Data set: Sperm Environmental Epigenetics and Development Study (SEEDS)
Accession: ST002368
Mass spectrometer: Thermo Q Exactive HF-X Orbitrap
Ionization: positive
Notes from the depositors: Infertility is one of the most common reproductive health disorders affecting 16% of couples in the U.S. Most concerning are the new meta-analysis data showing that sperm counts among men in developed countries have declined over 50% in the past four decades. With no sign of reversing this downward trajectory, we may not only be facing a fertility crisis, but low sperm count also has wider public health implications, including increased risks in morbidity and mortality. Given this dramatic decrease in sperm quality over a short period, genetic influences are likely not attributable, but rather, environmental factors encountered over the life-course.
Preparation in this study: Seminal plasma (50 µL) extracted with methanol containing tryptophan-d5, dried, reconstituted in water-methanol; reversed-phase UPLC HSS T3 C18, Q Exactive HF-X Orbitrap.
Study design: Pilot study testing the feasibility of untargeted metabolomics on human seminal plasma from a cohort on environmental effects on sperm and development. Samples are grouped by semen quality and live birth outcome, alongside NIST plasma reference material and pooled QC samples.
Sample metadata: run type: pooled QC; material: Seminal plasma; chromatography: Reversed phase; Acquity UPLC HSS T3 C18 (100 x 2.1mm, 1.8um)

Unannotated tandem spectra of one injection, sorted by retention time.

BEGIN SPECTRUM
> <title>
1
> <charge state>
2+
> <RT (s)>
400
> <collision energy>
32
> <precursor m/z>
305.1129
Mass	Height (%)
60.045	37.9
70.122	10.1
81.070	24.3
84.045	29.2
84.081	16.5
99.081	19.4
130.051	24.1
185.058	13.3
202.875	27.6
203.880	9.9
218.868	64.7
220.884	36.5
238.592	11.7
259.143	21.0
261.598	59.6
281.101	11.3
290.106	12.1
296.107	26.0
305.109	100.0
322.951	11.0
448.181	11.2
492.180	28.0
END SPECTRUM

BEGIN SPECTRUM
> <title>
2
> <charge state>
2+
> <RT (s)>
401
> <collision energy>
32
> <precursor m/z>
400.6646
Mass	Height (%)
86.096	100.0
94.998	32.9
110.072	61.0
287.316	35.5
330.964	36.9
END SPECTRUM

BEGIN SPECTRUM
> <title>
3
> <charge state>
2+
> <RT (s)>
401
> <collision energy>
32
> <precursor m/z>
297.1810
Mass	Height (%)
225.043	2.3
261.147	2.1
265.022	6.3
267.001	2.7
281.052	21.2
283.030	16.6
299.062	100.0
300.062	6.8
END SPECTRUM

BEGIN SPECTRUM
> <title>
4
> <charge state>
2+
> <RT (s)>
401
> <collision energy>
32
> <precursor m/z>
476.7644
Mass	Height (%)
84.044	5.2
86.096	100.0
101.071	7.5
110.071	19.4
143.118	8.8
145.062	3.6
156.077	48.5
171.113	22.8
198.086	3.5
216.098	3.3
228.137	4.2
240.097	3.9
269.162	11.1
382.244	5.5
420.227	3.3
467.760	3.6
468.254	3.3
476.765	23.3
510.306	4.3
782.411	8.5
839.438	15.8
840.444	4.7
END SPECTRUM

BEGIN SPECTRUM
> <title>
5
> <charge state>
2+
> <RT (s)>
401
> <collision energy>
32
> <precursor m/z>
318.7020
Mass	Height (%)
81.070	9.2
84.044	9.0
84.081	26.9
85.028	11.0
105.069	9.4
110.071	100.0
119.086	13.4
129.101	13.1
130.086	9.5
147.115	22.4
156.076	26.8
202.874	20.0
218.868	15.5
220.883	18.9
266.162	26.6
284.172	37.0
291.685	26.1
292.167	9.0
300.691	95.8
301.192	35.9
309.698	62.5
310.196	16.6
END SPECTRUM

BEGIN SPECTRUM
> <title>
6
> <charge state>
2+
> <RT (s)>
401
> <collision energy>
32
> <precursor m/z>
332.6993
Mass	Height (%)
55.054	9.1
72.081	100.0
85.029	7.7
110.071	41.7
153.091	6.2
213.099	19.7
300.693	14.0
301.194	8.5
305.685	7.0
309.697	41.0
310.198	16.5
312.170	15.2
314.691	9.0
315.194	5.8
323.694	6.7
332.699	12.7
336.929	6.5
426.274	10.0
444.293	22.9
529.302	16.6
547.318	27.9
548.311	7.1
END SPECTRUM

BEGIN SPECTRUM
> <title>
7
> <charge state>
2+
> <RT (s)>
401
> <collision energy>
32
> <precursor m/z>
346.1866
Mass	Height (%)
60.547	16.7
84.044	29.3
110.071	86.2
156.077	100.0
185.093	22.6
208.443	19.2
221.104	26.5
249.098	38.9
267.113	26.5
288.117	18.6
297.183	31.3
302.814	25.4
310.653	20.6
315.195	52.3
319.662	44.5
324.129	28.4
328.179	26.7
328.668	25.4
333.205	20.8
337.175	25.1
341.156	25.7
599.299	18.8
END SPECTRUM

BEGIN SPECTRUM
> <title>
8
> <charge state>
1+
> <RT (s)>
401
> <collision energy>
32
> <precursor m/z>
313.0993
Mass	Height (%)
84.045	2.2
91.054	20.8
149.023	11.6
265.021	4.6
281.048	17.6
283.031	13.8
297.047	7.3
299.061	100.0
END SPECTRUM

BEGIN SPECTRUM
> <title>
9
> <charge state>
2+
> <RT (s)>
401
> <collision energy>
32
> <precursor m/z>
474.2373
Mass	Height (%)
66.899	23.0
84.044	60.5
84.081	58.6
86.096	28.5
86.817	24.4
110.071	100.0
120.081	38.6
129.103	51.8
141.162	30.4
148.837	28.8
173.139	22.6
189.454	26.7
213.408	29.9
302.780	39.5
352.213	26.5
671.915	31.4
END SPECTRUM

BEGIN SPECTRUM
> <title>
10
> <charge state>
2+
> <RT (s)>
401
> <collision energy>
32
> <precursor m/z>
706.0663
Mass	Height (%)
101.071	22.6
110.071	100.0
120.081	15.0
126.055	18.6
129.102	45.5
130.050	14.4
136.076	43.7
138.054	49.4
147.077	16.8
168.064	16.3
201.123	13.3
204.087	14.2
223.108	43.4
226.121	13.7
251.101	18.7
261.059	18.6
335.098	20.6
669.563	18.3
684.312	15.6
686.316	14.2
686.567	13.9
695.060	17.3
END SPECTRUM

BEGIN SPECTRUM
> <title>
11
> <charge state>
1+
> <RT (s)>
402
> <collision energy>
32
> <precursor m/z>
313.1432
Mass	Height (%)
91.054	23.2
149.023	12.2
222.088	3.2
265.019	4.3
281.051	20.6
283.031	14.7
297.047	6.3
298.983	2.5
299.061	100.0
300.064	3.7
302.785	2.8
END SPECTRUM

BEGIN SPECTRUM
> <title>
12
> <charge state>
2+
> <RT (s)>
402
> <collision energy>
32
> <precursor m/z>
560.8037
Mass	Height (%)
84.044	59.9
84.081	39.0
86.097	51.6
101.071	24.5
102.055	11.2
110.072	100.0
120.081	56.7
129.102	59.1
130.050	29.4
136.077	26.9
147.078	26.5
156.077	15.1
186.090	10.8
216.098	10.1
223.108	11.0
460.277	11.2
521.615	19.5
553.959	13.5
554.286	21.2
554.616	35.8
554.941	13.8
640.334	12.7
END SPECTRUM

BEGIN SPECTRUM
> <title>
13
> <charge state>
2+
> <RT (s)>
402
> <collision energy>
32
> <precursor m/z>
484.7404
Mass	Height (%)
70.065	12.7
84.045	65.1
84.081	11.7
86.096	12.3
87.056	26.4
110.071	41.3
133.061	100.0
136.076	42.6
178.062	10.5
195.087	29.3
227.068	15.0
315.199	18.9
333.206	11.1
439.313	17.5
458.705	10.6
476.232	15.1
499.295	20.0
527.285	27.1
545.298	29.0
690.351	14.1
707.367	12.9
836.436	22.1
END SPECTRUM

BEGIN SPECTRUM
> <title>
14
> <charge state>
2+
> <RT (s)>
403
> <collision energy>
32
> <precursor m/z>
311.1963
Mass	Height (%)
110.071	14.9
111.056	2.5
156.078	2.4
208.885	3.1
218.870	2.7
219.149	3.8
235.162	2.6
247.182	5.9
256.186	31.5
256.685	10.6
265.190	33.5
265.694	7.9
279.189	21.6
279.689	9.7
288.119	2.4
288.193	74.2
288.695	22.2
296.919	4.5
302.192	12.5
302.690	2.7
311.198	100.0
466.317	2.7
END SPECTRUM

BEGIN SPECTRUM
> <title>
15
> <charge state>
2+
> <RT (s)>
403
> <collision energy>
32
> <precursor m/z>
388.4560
Mass	Height (%)
59.095	8.1
70.065	16.3
84.044	11.1
84.081	14.7
110.071	47.5
120.081	100.0
121.347	7.9
165.053	12.0
215.285	8.1
216.352	10.6
286.152	8.2
302.781	11.2
378.713	12.1
462.578	11.6
462.907	9.2
END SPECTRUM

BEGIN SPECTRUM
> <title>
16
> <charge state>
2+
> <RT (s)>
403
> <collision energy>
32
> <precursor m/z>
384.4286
Mass	Height (%)
72.938	21.7
103.319	11.7
110.072	23.5
114.942	11.6
120.081	11.7
190.872	22.2
202.876	17.8
203.879	17.3
208.884	32.0
216.289	18.0
218.868	28.4
220.882	27.0
276.948	17.4
294.955	34.4
302.810	14.5
304.941	16.7
308.936	28.4
322.953	34.2
367.910	16.7
368.415	100.0
368.914	42.7
467.907	19.1
END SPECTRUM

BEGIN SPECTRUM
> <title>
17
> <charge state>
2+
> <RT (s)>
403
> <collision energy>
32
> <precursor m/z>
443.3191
Mass	Height (%)
72.081	41.5
81.070	40.7
84.045	18.8
84.081	70.1
98.096	24.9
99.081	27.4
110.071	100.0
112.112	68.8
129.138	37.8
156.076	25.3
157.062	18.4
201.129	18.9
268.216	53.4
297.186	39.9
315.194	76.3
335.667	23.6
407.290	20.9
419.337	23.4
434.318	31.7
517.420	32.5
535.422	81.1
536.429	21.3
END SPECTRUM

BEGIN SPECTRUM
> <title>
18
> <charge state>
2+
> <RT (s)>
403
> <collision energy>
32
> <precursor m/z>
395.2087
Mass	Height (%)
61.649	15.5
68.321	16.6
72.081	100.0
84.044	27.1
86.096	37.8
87.878	15.5
90.055	24.8
97.337	16.9
102.054	20.2
110.072	40.5
112.956	16.7
190.874	16.9
239.229	16.7
302.819	18.6
341.160	25.2
453.202	20.6
655.390	18.2
END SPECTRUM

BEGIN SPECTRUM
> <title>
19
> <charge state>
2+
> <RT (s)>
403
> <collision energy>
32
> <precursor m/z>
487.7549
Mass	Height (%)
84.044	43.9
84.081	15.2
86.097	100.0
102.055	64.3
110.072	30.6
129.103	15.9
130.050	15.3
132.102	44.8
181.062	22.5
197.128	32.1
199.071	11.9
201.124	40.1
209.055	12.3
227.066	43.8
243.134	50.1
328.202	18.7
338.094	14.0
356.108	37.5
423.185	14.0
444.287	63.1
566.992	12.7
572.999	15.1
END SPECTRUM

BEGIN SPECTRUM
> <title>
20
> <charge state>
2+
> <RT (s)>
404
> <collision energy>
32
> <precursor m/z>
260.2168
Mass	Height (%)
60.081	9.8
85.028	100.0
99.080	5.2
112.112	2.5
144.102	3.7
201.112	29.8
201.660	6.0
210.172	2.1
251.701	3.8
END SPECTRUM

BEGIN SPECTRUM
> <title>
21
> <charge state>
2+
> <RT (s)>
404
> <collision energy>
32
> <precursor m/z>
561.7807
Mass	Height (%)
84.045	9.6
86.097	13.9
110.071	44.6
113.071	23.6
114.056	8.8
129.103	8.4
136.076	8.1
152.071	7.3
156.077	41.6
187.109	8.1
195.113	9.0
212.139	65.2
239.150	7.9
240.135	38.2
241.132	7.6
532.268	18.7
553.267	10.4
561.781	100.0
669.331	26.7
784.363	20.8
883.427	31.6
884.424	12.2
END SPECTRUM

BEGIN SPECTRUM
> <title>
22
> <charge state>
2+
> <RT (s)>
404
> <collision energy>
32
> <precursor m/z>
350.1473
Mass	Height (%)
72.081	14.7
74.060	3.6
84.045	6.2
86.097	4.2
110.071	2.9
116.072	2.9
174.137	3.0
197.026	3.0
202.874	3.4
290.615	3.3
291.110	2.9
292.615	27.3
293.117	7.1
299.625	6.3
314.630	8.9
328.043	3.5
328.134	100.0
328.635	28.8
332.223	4.1
354.058	3.2
469.205	4.2
584.220	6.0
END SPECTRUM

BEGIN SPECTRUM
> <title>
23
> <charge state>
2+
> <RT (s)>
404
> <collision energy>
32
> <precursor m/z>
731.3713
Mass	Height (%)
110.072	15.6
120.081	51.4
129.102	31.2
167.082	9.5
185.091	7.5
240.135	7.0
253.118	12.1
296.126	8.3
314.135	11.8
566.247	18.3
569.306	6.9
657.344	6.4
670.344	9.7
678.851	6.1
679.336	7.7
709.869	37.3
710.362	14.1
722.853	12.4
731.371	100.0
853.477	8.5
879.457	8.0
896.502	14.5
END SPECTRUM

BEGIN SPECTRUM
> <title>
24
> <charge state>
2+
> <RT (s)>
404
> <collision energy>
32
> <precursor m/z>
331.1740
Mass	Height (%)
72.081	100.0
86.096	7.2
90.055	35.5
98.985	9.6
110.071	19.7
185.092	7.9
203.102	32.4
213.094	16.5
231.098	40.4
237.134	7.2
297.188	6.8
308.687	10.8
312.167	9.6
313.180	9.0
313.273	7.9
313.681	10.8
315.194	12.7
360.139	23.8
424.258	9.2
473.231	8.5
527.280	8.8
545.282	9.7
END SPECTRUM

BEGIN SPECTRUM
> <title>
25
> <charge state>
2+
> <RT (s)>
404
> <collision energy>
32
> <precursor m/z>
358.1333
Mass	Height (%)
50.540	13.4
72.081	72.1
86.097	100.0
114.232	14.7
116.071	80.6
129.501	13.4
229.158	25.3
243.136	65.8
336.120	48.5
352.025	16.5
380.842	17.0
END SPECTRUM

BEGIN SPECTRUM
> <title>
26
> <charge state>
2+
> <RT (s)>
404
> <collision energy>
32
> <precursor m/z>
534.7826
Mass	Height (%)
84.045	28.2
84.081	21.4
86.096	55.0
101.071	13.5
102.055	11.7
110.072	34.3
120.081	8.8
129.103	48.0
136.076	76.4
147.077	7.6
156.078	11.2
173.097	7.9
173.128	100.0
201.123	23.4
217.083	7.6
235.140	12.7
245.077	11.5
260.197	14.0
434.717	7.5
705.373	8.7
868.452	23.9
869.429	9.7
END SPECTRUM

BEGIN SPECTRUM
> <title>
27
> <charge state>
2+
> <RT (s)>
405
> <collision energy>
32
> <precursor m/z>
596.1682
Mass	Height (%)
84.045	42.7
84.081	16.7
86.097	41.0
101.071	16.5
102.055	18.7
110.072	40.6
129.066	10.0
129.102	19.7
130.050	10.5
136.076	85.8
147.077	25.3
185.165	11.9
203.102	9.1
231.099	9.0
235.144	12.4
320.125	11.7
338.132	9.2
437.204	8.7
596.166	100.0
725.113	9.3
1169.359	22.7
1170.346	14.7
END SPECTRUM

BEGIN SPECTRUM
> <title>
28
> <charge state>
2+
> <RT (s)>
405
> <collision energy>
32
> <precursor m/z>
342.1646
Mass	Height (%)
63.865	22.3
72.081	89.4
86.097	100.0
133.061	31.3
156.079	68.5
196.935	23.0
201.124	48.1
229.529	22.0
342.164	36.1
END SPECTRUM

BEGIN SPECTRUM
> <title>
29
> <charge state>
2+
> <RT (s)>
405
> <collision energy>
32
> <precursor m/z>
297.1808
Mass	Height (%)
73.047	2.8
81.070	2.9
99.080	2.2
225.042	2.3
265.021	4.9
266.999	3.2
281.052	18.7
283.030	19.8
299.062	100.0
299.120	2.2
300.063	8.2
END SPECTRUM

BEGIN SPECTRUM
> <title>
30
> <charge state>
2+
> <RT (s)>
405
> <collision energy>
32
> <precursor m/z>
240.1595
Mass	Height (%)
64.284	17.7
80.805	20.5
81.070	37.9
91.243	16.7
99.080	21.4
142.409	18.1
148.038	22.8
181.918	72.9
200.155	45.2
220.386	18.4
222.149	100.0
222.653	31.2
226.047	69.0
227.024	39.9
228.026	24.7
229.002	28.4
END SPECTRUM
